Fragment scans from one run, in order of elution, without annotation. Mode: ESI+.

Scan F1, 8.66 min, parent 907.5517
- very strong (> 70 %): 907.5475
- medium (10–30 %): 601.3113 602.3123
- weak (≤ 10 %): 153.0910 184.0730 220.1237 229.2066 237.1517 257.0787 293.2269 375.2613 383.2396 446.2257 449.2360 477.2042 527.2332 544.3061 567.2945 589.3112 591.2965 601.4405 648.3624 702.4202 731.6621 805.4651 904.6030 905.5770 905.6205

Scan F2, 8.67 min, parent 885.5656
- very strong (> 70 %): 885.5656
- weak (≤ 10 %): 117.0698 133.0862 177.1111 191.1427 232.8885 239.2330 277.2157 280.2601 295.2261 299.2441 321.2409 356.2702 371.2005 469.3705 481.2623 483.3698 484.3875 485.2473 489.3481 575.2957 601.3148 602.3228 723.6231 819.5113 864.5727 865.5813 882.6746

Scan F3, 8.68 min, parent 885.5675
- very strong (> 70 %): 885.5678
- weak (≤ 10 %): 113.1325 159.0766 177.1095 184.0739 262.1933 273.2411 275.2409 318.3075 367.1193 371.2202 399.2141 415.2469 416.0397 452.1333 460.2762 483.3766 491.0515 515.3646 551.3042 585.6758 601.3109 767.3779 864.5852 865.5019 865.5986 866.5931 882.6862

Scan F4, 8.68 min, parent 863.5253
- very strong (> 70 %): 863.5204
- weak (≤ 10 %): 125.0013 143.1060 155.0442 177.1118 183.2074 184.0745 184.2119 229.2065 235.1652 248.1726 322.2114 361.1833 375.1981 383.2530 395.2366 395.8804 411.3578 519.7635 595.8885 602.3251 607.3110 761.4780 805.5666 859.5984 860.5565 861.5385 861.5948

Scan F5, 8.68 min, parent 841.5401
- very strong (> 70 %): 841.5415
- medium (10–30 %): 184.0714 601.3148
- weak (≤ 10 %): 138.0663 163.1096 177.1101 210.1915 229.1439 233.0785 261.1516 264.1343 338.3924 365.1291 366.1474 403.2692 413.3012 445.2889 455.9641 456.4218 489.3317 499.3710 508.2849 602.3182 775.4680 782.5590 820.5621 838.5450 839.5524

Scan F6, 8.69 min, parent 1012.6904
- very strong (> 70 %): 995.6578
- strong (30–70 %): 601.3165 996.6681
- medium (10–30 %): 117.0895 141.1628 175.1314 503.3055 548.3439 685.5107 997.6654
- weak (≤ 10 %): 177.1111 185.1214 185.2244 273.2458 301.1031 309.1889 483.3819 500.8067 504.1979 551.3224 558.4146 602.3094 603.3130 617.2940 679.7976 759.8372 1009.5948 1010.7004

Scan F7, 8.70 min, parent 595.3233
- very strong (> 70 %): 180.9879 262.9950
- medium (10–30 %): 152.9943 199.0004 234.9997 237.0506 244.9828 319.0568 449.1888
- weak (≤ 10 %): 99.0079 162.9772 173.0753 191.0092 216.9863 219.0027 263.9995 281.0048 293.1133 320.0614 337.0714 375.1159 393.1352 505.3086 537.2609 579.3171 593.3370 593.3928 593.4374

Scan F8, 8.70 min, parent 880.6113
- very strong (> 70 %): 863.5850
- strong (30–70 %): 864.5878
- medium (10–30 %): 133.0876 141.1622 175.1053 184.0713 229.2164 273.2446 277.2120 337.0974 415.2520 459.2751 577.3182 865.5962 877.5505 877.6011 878.5870
- weak (≤ 10 %): 85.1020 89.0543 216.9327 319.1437 371.2169 433.1841 541.2853 617.3775 723.4202 861.5661 878.6632

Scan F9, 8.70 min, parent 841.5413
- very strong (> 70 %): 841.5378
- medium (10–30 %): 184.0714
- weak (≤ 10 %): 149.1226 177.0998 185.1864 196.1280 212.0539 261.0916 261.1323 265.1605 304.6851 305.2066 305.9830 323.0869 349.2728 351.2531 361.1996 366.1424 441.2693 487.2717 489.3351 507.2696 542.3044 545.2667 601.3223 820.5703 821.5804 839.5576

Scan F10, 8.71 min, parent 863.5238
- very strong (> 70 %): 863.5233
- weak (≤ 10 %): 109.1195 123.1160 151.1062 177.1085 184.0730 241.2184 247.2053 279.2450 287.1391 293.2486 317.1804 319.1165 348.3390 369.2329 428.3717 435.2222 497.2564 533.3068 551.3093 609.2770 617.2991 661.5907 680.5519 721.4269 793.4147 860.5673 861.5815

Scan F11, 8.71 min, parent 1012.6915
- very strong (> 70 %): 995.6677
- strong (30–70 %): 601.3145 996.6611
- medium (10–30 %): 117.0924 166.0923 175.0934 176.0974 204.1534 250.1458 271.2646 273.1916 315.2849 432.0527 503.3037 591.3600 602.2972 617.3060 807.6367 1009.6240 1009.7628 1010.6075 1010.6836
- weak (≤ 10 %): 185.1911 186.1196 469.4648 497.3707 685.5064 795.5361

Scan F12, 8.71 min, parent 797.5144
- very strong (> 70 %): 184.0728 797.5166
- medium (10–30 %): 489.3358 795.5965
- weak (≤ 10 %): 110.1091 157.1003 164.9165 183.1021 184.1191 189.1633 190.1055 198.1551 217.1044 309.2806 325.1899 337.1061 411.1402 444.3144 481.2799 481.3537 483.3734 495.2639 559.2984 596.3160 737.5363 776.5394 795.5287 796.0137

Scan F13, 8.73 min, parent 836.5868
- very strong (> 70 %): 819.5545 833.5601
- strong (30–70 %): 834.5673
- medium (10–30 %): 133.0834 141.1596 273.2468 371.2156 820.5538 821.5602
- weak (≤ 10 %): 95.0854 138.0521 159.1038 161.1129 185.1905 221.1344 231.1044 265.1694 278.2423 327.1833 365.1333 366.1331 459.2727 503.3004 543.3584 548.3883 679.3977 834.5065 834.6693

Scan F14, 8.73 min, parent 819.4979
- very strong (> 70 %): 819.4935
- medium (10–30 %): 184.0714
- weak (≤ 10 %): 123.1179 133.0848 163.1097 193.0835 195.1077 209.1538 227.1649 235.1723 332.2813 342.2303 365.1442 380.3513 455.3489 507.2951 515.2687 515.3005 551.3099 586.3255 636.5930 637.6028 654.6061 679.4163 811.4092 815.5224 816.5974 817.6021

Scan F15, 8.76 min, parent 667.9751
- very strong (> 70 %): 117.0915 175.1337 233.1744 365.1303
- strong (30–70 %): 149.0591 291.2157 325.1986 366.1372 665.4449 666.4404
- medium (10–30 %): 140.0618 140.0815 156.1071 157.1020 157.1232 167.1092 193.0863 234.1784 244.1684 283.2603 292.2240 331.2036 349.2533 443.2710 465.3742 505.3345 563.3787 633.5033

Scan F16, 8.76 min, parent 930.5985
- very strong (> 70 %): 930.6074
- medium (10–30 %): 551.3211 617.2975 909.6331
- weak (≤ 10 %): 169.0843 193.1241 228.1436 291.2335 316.3062 332.3343 340.0544 448.2625 451.3489 466.2523 479.3401 488.8413 513.3400 529.3566 533.3596 533.7762 552.3143 552.3456 597.4512 711.4320 714.6370 863.5202 863.5767 927.5448

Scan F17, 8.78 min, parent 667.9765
- very strong (> 70 %): 175.1323
- strong (30–70 %): 117.0909 233.1745 291.2179 447.2972 665.4370
- medium (10–30 %): 99.0800 157.1202 176.1395 186.1254 283.2582 325.1999 326.2029 349.2595 365.1342 366.1269 389.2538 425.3031 621.4195 666.4441
- weak (≤ 10 %): 273.1921 277.2170 328.2782 331.2101 421.3491 465.3314 601.2998 619.4108

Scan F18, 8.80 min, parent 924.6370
- very strong (> 70 %): 922.0082
- medium (10–30 %): 907.6094 923.0104
- weak (≤ 10 %): 133.0842 161.1194 183.2096 185.1873 221.1335 229.2101 235.0958 249.2221 265.1703 273.2455 277.2133 291.1950 503.2952 509.4026 547.3196 551.3137 552.3201 768.4492 908.6178 909.6151 921.5492 922.1731

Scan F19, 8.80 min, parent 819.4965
- very strong (> 70 %): 819.4966
- medium (10–30 %): 184.0717 551.3240
- weak (≤ 10 %): 109.0982 121.1023 135.0609 184.1158 199.1304 288.9238 291.1222 321.2552 327.2182 328.3207 343.2219 356.3536 365.1304 435.3286 503.3097 533.1964 633.5045 636.5968 677.4399 759.5411 765.6094 815.5586 816.6378 817.4189 817.5666

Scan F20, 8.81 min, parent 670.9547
- very strong (> 70 %): 670.9603
- medium (10–30 %): 117.0883 157.1042 157.1205 175.1294 186.1239 215.1426 291.2083 325.1980 389.2470 447.2899 505.3416 563.3622
- weak (≤ 10 %): 171.0637 179.1559 233.1706 234.1714 255.1545 294.2301 313.1935 321.2359 331.2050 365.1279 451.2188 551.3127 621.4180 653.5060 668.4729

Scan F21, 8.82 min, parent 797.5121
- very strong (> 70 %): 797.5100
- strong (30–70 %): 184.0724
- weak (≤ 10 %): 125.0130 133.0840 133.1577 181.0845 184.2187 185.2390 193.1078 199.1119 211.1618 223.0880 236.1425 251.1259 259.1987 273.3372 277.2290 309.2775 327.2286 335.2109 337.0894 418.3495 445.3091 474.2491 776.5373 787.0527 794.5995 795.5204

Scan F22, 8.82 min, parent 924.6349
- very strong (> 70 %): 922.0094
- medium (10–30 %): 907.6111 923.0135
- weak (≤ 10 %): 133.0883 177.1128 229.2153 271.2654 415.2455 445.2184 908.6096 909.6359 921.5245 921.5657 922.1688

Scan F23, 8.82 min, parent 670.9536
- very strong (> 70 %): 670.9554
- strong (30–70 %): 175.1342
- medium (10–30 %): 117.0897 215.1498 233.1751 234.1749 273.1835 291.2184 389.2485 447.2919 505.3377 563.3881 667.3976 667.4713
- weak (≤ 10 %): 115.0737 157.1006 186.1245 197.1129 251.1764 283.2610 292.2189 365.1311 366.1453 445.2747 448.2969 613.3382 668.5223 669.3827

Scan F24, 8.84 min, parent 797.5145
- very strong (> 70 %): 797.5134
- strong (30–70 %): 184.0730
- weak (≤ 10 %): 83.0857 86.0947 137.1024 146.9826 149.1570 185.0704 203.0474 211.1291 269.1315 285.2181 292.2225 323.0899 337.1009 365.1357 365.1999 366.1420 367.1136 383.2779 401.2837 445.3118 446.3125 507.2659 776.5423 795.5124 795.5785 795.6249

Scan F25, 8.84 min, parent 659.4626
- very strong (> 70 %): 657.4559
- weak (≤ 10 %): 131.0909 133.0817 157.1044 175.1316 199.1207 233.1771 243.2077 313.1946 329.1971 331.2074 337.1014 363.1481 387.1941 407.2077 421.3283 447.2964 503.3005 517.4524 536.8129 563.3644 589.3613 613.4628 621.4324 643.4570 644.4523 648.9053 656.4700

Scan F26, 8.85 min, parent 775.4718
- very strong (> 70 %): 184.0721 775.4713
- medium (10–30 %): 596.5190
- weak (≤ 10 %): 123.1037 125.0010 127.0321 138.0892 239.1413 249.2212 259.2025 260.2296 277.2179 278.2517 279.2268 296.2599 298.2462 300.2927 410.3582 440.8753 462.9279 463.3161 499.3733 515.4952 578.5037 597.5272 772.6170 773.5198 773.6274

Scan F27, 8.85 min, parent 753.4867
- very strong (> 70 %): 753.4909
- medium (10–30 %): 445.3157
- weak (≤ 10 %): 127.1485 139.0721 152.0158 177.1226 184.0730 195.0110 211.1323 312.2971 323.0865 367.1161 386.3451 401.2786 409.2440 411.1319 432.1165 481.2606 489.3465 490.4397 491.2543 533.3776 551.2955 576.8193 651.2992 750.4804 751.4285 751.4993

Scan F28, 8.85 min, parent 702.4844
- very strong (> 70 %): 702.4860
- medium (10–30 %): 184.0731 310.2846 321.0569 349.0537 687.4763 699.4478
- weak (≤ 10 %): 93.0737 109.1057 115.0761 135.0919 163.0719 164.9225 175.1314 185.1907 188.1532 189.1273 247.2027 259.1131 304.0473 405.2556 410.2333 447.3519 471.3142 504.3172 670.4700 700.0567 700.4706

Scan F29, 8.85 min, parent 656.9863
- very strong (> 70 %): 175.1330 309.2766 310.2852
- strong (30–70 %): 115.0772 117.0938 169.0270 233.1748 311.2876 465.3357 653.4380 654.4610 655.4136
- medium (10–30 %): 89.0581 130.1052 133.0892 193.1438 208.0876 309.3263 323.7344 327.6832 338.1015 345.1589 407.3045 621.3986 636.4855 643.4479 646.4576 653.5138

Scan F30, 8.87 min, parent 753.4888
- very strong (> 70 %): 753.4882
- medium (10–30 %): 445.3107
- weak (≤ 10 %): 90.0622 105.0737 141.0911 149.0593 175.0916 184.0726 185.1881 209.1505 271.2570 283.1542 309.0777 323.0805 325.1949 337.1143 367.1072 394.2049 401.2874 407.2033 446.3040 505.2930 507.2647 508.2698 697.4731 749.9679 750.4404 751.5308

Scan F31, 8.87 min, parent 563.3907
- very strong (> 70 %): 207.1365
- medium (10–30 %): 165.0872 208.1372 249.1453 251.1267 267.1591 563.3849
- weak (≤ 10 %): 98.9850 107.0852 124.0459 141.0525 166.0886 175.1504 193.0470 207.0989 215.1258 235.1250 239.0536 252.1296 255.2425 262.2494 265.1396 266.1525 313.1254 337.2436 437.2261 561.3868 561.4358

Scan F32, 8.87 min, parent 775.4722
- very strong (> 70 %): 184.0723
- strong (30–70 %): 775.4713
- weak (≤ 10 %): 94.0732 151.1124 185.0784 203.1836 211.0986 237.1535 261.1263 281.1369 284.2432 296.2498 300.2898 334.1706 337.1056 339.2190 365.1373 508.3870 578.5255 596.5305 671.4554 729.4667 772.4805 772.5391 772.6142 773.4562 773.4954 773.6238

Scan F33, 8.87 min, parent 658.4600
- very strong (> 70 %): 658.4589
- weak (≤ 10 %): 107.0896 115.0725 147.1180 157.1235 159.1108 164.9227 166.1180 203.0384 207.1372 247.0960 253.0266 293.2134 309.0232 310.2791 311.2842 333.1038 354.2709 363.1472 385.1756 389.2258 399.1253 401.3026 455.3508 503.2927 621.4110 650.4510 655.4302

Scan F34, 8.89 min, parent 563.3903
- very strong (> 70 %): 207.1348
- medium (10–30 %): 165.0890 207.0980 208.1369 249.1451 251.1263 267.1561 563.3887
- weak (≤ 10 %): 83.0089 124.0484 141.0583 165.1338 167.1081 192.1377 193.0479 208.1155 209.1393 227.1644 250.1473 257.0658 262.2520 298.1372 337.2260 351.2686 438.1808 503.3825 561.3373 561.3791

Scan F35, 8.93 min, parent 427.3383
- very strong (> 70 %): 427.3398
- medium (10–30 %): 135.1138
- weak (≤ 10 %): 95.0849 105.0335 107.0869 109.1021 121.1013 127.1132 131.0869 133.1042 145.0925 149.1318 151.1467 153.0907 159.1168 161.0964 161.1344 163.1067 164.1517 180.1845 181.0845 185.1338 187.1465 189.0953 203.1049 225.1282 225.2121 257.1882

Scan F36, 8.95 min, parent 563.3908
- very strong (> 70 %): 207.1349 309.2769
- medium (10–30 %): 207.0993 249.1434 251.1262 267.1595 310.2817
- weak (≤ 10 %): 109.1006 119.0854 165.0865 208.1078 208.1374 209.1403 225.1433 252.1264 255.2329 259.0496 268.1581 269.1345 283.1739 298.1388 309.3506 325.2014 335.2176 337.2405 367.1060 409.2587 561.4460

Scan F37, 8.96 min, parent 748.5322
- very strong (> 70 %): 184.0729
- medium (10–30 %): 731.5009
- weak (≤ 10 %): 117.0910 133.0845 141.1647 185.0787 186.0746 217.1000 229.2134 231.0601 273.2443 319.1116 365.1335 371.2235 415.2456 421.3524 435.3525 459.2704 503.3011 507.3617 591.3411 732.5073 733.5179 745.4490 745.5140 746.4600 746.5020 746.5919

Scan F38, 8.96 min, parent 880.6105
- very strong (> 70 %): 863.5816
- strong (30–70 %): 864.5793
- medium (10–30 %): 89.0642 133.0850 177.1082 185.1934 191.0714 221.1401 273.2377 317.2674 371.2308 415.2393 459.2671 503.2946 723.4257 865.5842 877.5572
- weak (≤ 10 %): 141.1589 199.1320 235.0897 283.1793 293.2191 315.2863 389.1579 483.3715 505.3116 878.5281 878.5743

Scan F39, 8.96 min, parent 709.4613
- very strong (> 70 %): 709.4634
- medium (10–30 %): 365.1326 706.3839 707.3923
- weak (≤ 10 %): 163.0745 175.1324 177.1090 184.0724 195.1192 279.0567 295.2233 323.0860 324.0883 325.1961 339.2590 355.2825 357.2645 367.1075 367.2834 383.2712 401.2940 445.3168 463.2410 689.4756 705.3788 706.4478 707.2659 707.4933

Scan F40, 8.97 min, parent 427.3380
- very strong (> 70 %): 427.3373
- medium (10–30 %): 105.0715 119.0855 129.0697 143.0904 163.1477 224.1293 393.3561
- weak (≤ 10 %): 95.0774 107.0856 121.1012 133.0630 145.1094 149.1288 151.1160 162.9814 183.1148 186.1288 189.1287 195.0699 197.1318 201.1621 253.1918 269.2252 275.1198 310.3435 313.2035 326.2672

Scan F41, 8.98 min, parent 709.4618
- very strong (> 70 %): 709.4623
- strong (30–70 %): 707.3951
- medium (10–30 %): 323.0894 401.2861 706.3938
- weak (≤ 10 %): 109.1013 184.0896 189.1104 195.1218 207.1286 275.2051 279.0613 337.1010 345.2400 357.2613 365.1367 402.2948 410.2778 445.3091 453.2622 509.2681 548.3807 569.3077 577.2723 651.3195 705.3813 707.4850 707.5647

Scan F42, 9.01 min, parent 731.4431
- very strong (> 70 %): 731.4445
- strong (30–70 %): 184.0725
- weak (≤ 10 %): 91.0519 97.1029 133.1497 163.1234 184.1140 185.0778 187.1490 257.0749 261.2145 275.0449 297.2000 331.1467 337.1018 374.2063 378.3077 415.2435 437.2122 513.3461 572.4559 615.4139 620.4055 637.3440 728.4801 728.5423 729.4550 729.5110

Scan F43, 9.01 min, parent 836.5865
- very strong (> 70 %): 819.5610
- strong (30–70 %): 184.0720 820.5637
- medium (10–30 %): 133.0874 177.1116 185.1884 229.2122 273.2412 411.2014 417.2977 421.3523 459.2657 503.2922 833.5094 834.6218
- weak (≤ 10 %): 147.0422 235.0937 283.1580 329.2493 363.1424 415.2379 441.3585 523.3493 555.3320 644.4359 821.5723 834.4654 834.5258

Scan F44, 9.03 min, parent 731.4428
- very strong (> 70 %): 731.4406
- strong (30–70 %): 184.0734
- weak (≤ 10 %): 109.1052 130.0940 149.0620 155.0735 157.0625 157.0998 175.0978 183.9318 191.1456 200.1374 236.0927 266.1538 275.0962 297.3018 336.2068 415.2368 421.2448 509.2377 529.3223 545.3698 615.4232 641.7363 728.4031 728.4884 729.4720 729.5297

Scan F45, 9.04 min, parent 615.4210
- very strong (> 70 %): 615.4208
- strong (30–70 %): 613.4255
- weak (≤ 10 %): 89.0581 121.0998 125.0026 148.1234 153.0807 165.0875 169.0259 191.1792 199.1400 221.0104 241.0930 267.1788 283.2715 291.2103 300.2861 319.1097 319.1421 329.2499 337.1039 411.3192 436.3007 480.3623 596.5101 597.4499 599.4279 613.3425

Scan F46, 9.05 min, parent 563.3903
- very strong (> 70 %): 207.1351
- strong (30–70 %): 309.2728
- medium (10–30 %): 207.0981 208.1386 251.1240 267.1545 310.2837
- weak (≤ 10 %): 85.1027 93.0689 107.0822 111.0341 123.1176 126.0892 137.1284 147.1179 149.1288 163.1470 165.0942 189.1649 195.1306 247.2390 249.1427 252.1393 265.2556 266.1543 268.1631 561.3511 563.3829

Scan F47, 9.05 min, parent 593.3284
- very strong (> 70 %): 593.3297
- strong (30–70 %): 537.2656
- medium (10–30 %): 481.2057
- weak (≤ 10 %): 99.0643 121.0972 165.1247 173.1032 180.9875 191.0020 236.9984 238.0065 255.0108 292.1524 313.1610 335.1489 391.2059 397.3161 411.3601 419.2226 425.2137 437.2173 463.1929 538.2698 539.2772 577.4557 591.3107 591.3392 591.4234

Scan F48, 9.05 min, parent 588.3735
- very strong (> 70 %): 237.0009
- strong (30–70 %): 209.0075 255.0118
- medium (10–30 %): 190.9963 311.0757
- weak (≤ 10 %): 153.0194 157.0092 161.0920 165.0167 172.1150 195.1183 210.0099 221.1909 227.0143 238.0065 252.9958 256.0127 265.0712 273.0188 273.0990 305.2401 312.0807 366.1226 367.1174 411.1398 419.2274 585.4338 586.3444

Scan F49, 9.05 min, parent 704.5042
- very strong (> 70 %): 351.0721 687.4807
- strong (30–70 %): 365.1362 369.0789 370.0888 377.3205 415.2428 651.3356 701.4824
- medium (10–30 %): 133.0860 179.1256 185.1917 187.0339 195.1201 211.0956 277.2175 285.2194 333.0634 352.0751 363.1373 408.1761 459.2630 649.3306 688.4837 700.9905 702.4424 702.4781 704.4982

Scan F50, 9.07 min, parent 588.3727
- very strong (> 70 %): 237.0018 255.0131
- strong (30–70 %): 209.0074
- medium (10–30 %): 149.0627 190.9954 311.0758
- weak (≤ 10 %): 115.0546 127.0381 162.0958 163.0077 165.0167 169.0228 182.0136 185.0874 210.0067 238.0056 239.0112 253.0659 256.0157 257.0193 309.2800 311.1103 312.0827 329.2257 337.1335 361.3532 397.1754 537.2689

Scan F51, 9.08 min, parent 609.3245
- very strong (> 70 %): 609.3288
- strong (30–70 %): 327.2260
- medium (10–30 %): 261.1078 309.2695 328.2312 395.3586 413.3756 479.2690 507.2548 553.2681 607.4716
- weak (≤ 10 %): 123.0831 149.0566 189.1243 199.1449 205.1158 269.1328 310.2903 313.1637 325.2010 334.1247 353.2743 385.0719 451.2100 479.3134 497.1917 554.2476 606.4661

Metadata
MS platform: maXis
Study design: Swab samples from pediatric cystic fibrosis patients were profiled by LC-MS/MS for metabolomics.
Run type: blank
Method: maXis LC-MS/MS
Project: Pediatric CF samples
